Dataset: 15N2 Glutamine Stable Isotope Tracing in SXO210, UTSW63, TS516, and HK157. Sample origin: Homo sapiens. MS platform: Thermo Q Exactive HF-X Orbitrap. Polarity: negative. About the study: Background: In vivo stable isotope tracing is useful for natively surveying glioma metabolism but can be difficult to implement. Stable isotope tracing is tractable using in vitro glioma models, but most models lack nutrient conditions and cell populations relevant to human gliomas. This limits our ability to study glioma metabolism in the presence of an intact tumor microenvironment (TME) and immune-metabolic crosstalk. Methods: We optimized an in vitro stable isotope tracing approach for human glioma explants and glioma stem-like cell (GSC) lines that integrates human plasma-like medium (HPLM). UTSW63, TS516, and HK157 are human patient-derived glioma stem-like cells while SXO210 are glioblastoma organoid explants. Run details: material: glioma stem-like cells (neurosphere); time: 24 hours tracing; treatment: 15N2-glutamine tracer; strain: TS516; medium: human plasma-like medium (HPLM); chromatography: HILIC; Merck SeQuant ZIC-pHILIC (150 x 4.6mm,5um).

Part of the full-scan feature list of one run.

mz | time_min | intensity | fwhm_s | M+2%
366.109 | 8.73 | 4.5e5 | 7 | 70
359.119 | 8.73 | 3.3e5 | 7 | -
221.012 | 8.73 | 3.1e5 | 7 | -
179.101 | 8.73 | 2.7e5 | 9 | -
183.016 | 8.73 | 2.3e5 | 7 | -
175.025 | 8.73 | 1.8e5 | 6 | -
360.011 | 8.73 | 1.8e5 | 9 | -
179.061 | 8.73 | 1.7e5 | 6 | -
242.052 | 8.73 | 1.6e5 | 10 | -
315.046 | 8.73 | 1.5e5 | 7 | -
85.029 | 8.73 | 8.9e4 | 12 | -
97.029 | 8.73 | 6.1e4 | 9 | -
157.050 | 8.73 | 5.8e4 | 38 | -
278.929 | 8.73 | 5.5e4 | 21 | -
233.078 | 8.73 | 4.8e4 | 8 | -
173.997 | 8.75 | 5.5e5 | 6 | -
261.059 | 8.75 | 5.2e5 | 8 | -
125.024 | 8.75 | 3.9e5 | 9 | -
179.051 | 8.75 | 2.5e5 | 7 | -
239.008 | 8.75 | 1.5e5 | 8 | -
71.014 | 8.75 | 1.4e5 | 7 | -
205.052 | 8.75 | 1.1e5 | 13 | -
277.033 | 8.75 | 1.0e5 | 6 | -
122.033 | 8.75 | 9.2e4 | 19 | -
201.038 | 8.75 | 8.4e4 | 6 | -
143.107 | 8.75 | 7.4e4 | 237 | -
274.104 | 8.75 | 6.6e4 | 6 | -
225.062 | 8.75 | 6.6e4 | 8 | -
365.033 | 8.75 | 5.3e4 | 10 | -
283.041 | 8.75 | 5.3e4 | 7 | -
263.012 | 8.75 | 4.9e4 | 15 | -
204.056 | 8.75 | 4.1e4 | 7 | -
165.040 | 8.75 | 3.8e4 | 28 | -
137.024 | 8.75 | 3.4e4 | 24 | -
99.009 | 8.77 | 2.5e5 | 9 | -
134.047 | 8.77 | 2.1e5 | 16 | -
566.177 | 8.77 | 1.8e5 | 15 | -
239.145 | 8.77 | 1.4e5 | 7 | -
517.086 | 8.77 | 1.3e5 | 6 | -
207.044 | 8.77 | 1.1e5 | 10 | -
168.985 | 8.77 | 9.8e4 | 23 | -
337.023 | 8.77 | 8.6e4 | 10 | -
220.000 | 8.77 | 8.3e4 | 62 | -
230.032 | 8.77 | 7.4e4 | 8 | -
343.062 | 8.77 | 7.1e4 | 6 | -
111.009 | 8.77 | 7.0e4 | 21 | -
171.006 | 8.77 | 6.9e4 | 8 | -
229.012 | 8.77 | 6.7e4 | 10 | -
171.139 | 8.77 | 6.1e4 | 26 | -
145.999 | 8.77 | 4.9e4 | 9 | -
78.761 | 8.77 | 4.0e4 | 12 | -
132.946 | 8.77 | 3.5e4 | 7 | -
102.064 | 8.79 | 1.4e5 | 17 | -
395.026 | 8.79 | 1.1e5 | 8 | -
271.051 | 8.79 | 1.0e5 | 9 | -
177.048 | 8.79 | 8.0e4 | 8 | -
411.001 | 8.79 | 7.1e4 | 10 | -
174.992 | 8.79 | 5.7e4 | 27 | -
360.028 | 8.79 | 5.6e4 | 8 | -
101.042 | 8.79 | 4.7e4 | 76 | -
478.042 | 8.79 | 4.3e4 | 5 | -
199.134 | 8.79 | 3.4e4 | 30 | -
309.973 | 8.81 | 1.3e5 | 6 | -
534.053 | 8.81 | 1.0e5 | 6 | -
376.003 | 8.81 | 8.5e4 | 8 | -
316.038 | 8.81 | 7.9e4 | 15 | -
558.064 | 8.81 | 5.3e4 | 10 | -
300.890 | 8.81 | 5.2e4 | 16 | -
101.079 | 8.81 | 4.0e4 | 38 | -
105.019 | 8.81 | 3.9e4 | 61 | -
238.994 | 8.81 | 3.9e4 | 15 | -
115.003 | 8.83 | 5.1e5 | 10 | -
293.999 | 8.83 | 4.5e5 | 9 | -
278.025 | 8.83 | 3.7e5 | 9 | -
175.038 | 8.83 | 3.4e5 | 9 | -
211.996 | 8.83 | 2.6e5 | 8 | -
387.044 | 8.83 | 2.0e5 | 6 | -
256.044 | 8.83 | 1.8e5 | 9 | -
415.034 | 8.83 | 1.8e5 | 5 | -
512.071 | 8.83 | 1.7e5 | 6 | -
409.026 | 8.83 | 1.6e5 | 6 | -
431.008 | 8.83 | 1.6e5 | 6 | -
566.679 | 8.83 | 1.4e5 | 14 | -
201.025 | 8.83 | 1.1e5 | 122 | -
266.088 | 8.83 | 9.5e4 | 13 | -
446.982 | 8.83 | 8.6e4 | 6 | -
337.041 | 8.83 | 7.8e4 | 7 | -
528.045 | 8.83 | 6.7e4 | 5 | -
253.981 | 8.83 | 6.7e4 | 5 | -
121.004 | 8.83 | 5.7e4 | 61 | -
165.013 | 8.83 | 4.6e4 | 17 | -
119.059 | 8.83 | 4.2e4 | 17 | -
99.020 | 8.83 | 4.1e4 | 74 | -
359.023 | 8.83 | 3.9e4 | 6 | -
184.984 | 8.83 | 3.5e4 | 29 | -
112.040 | 8.85 | 5.7e5 | 9 | -
156.030 | 8.85 | 5.0e5 | 10 | -
520.058 | 8.85 | 2.0e5 | 6 | -
393.052 | 8.85 | 2.0e5 | 6 | -
231.999 | 8.85 | 8.3e4 | 8 | -
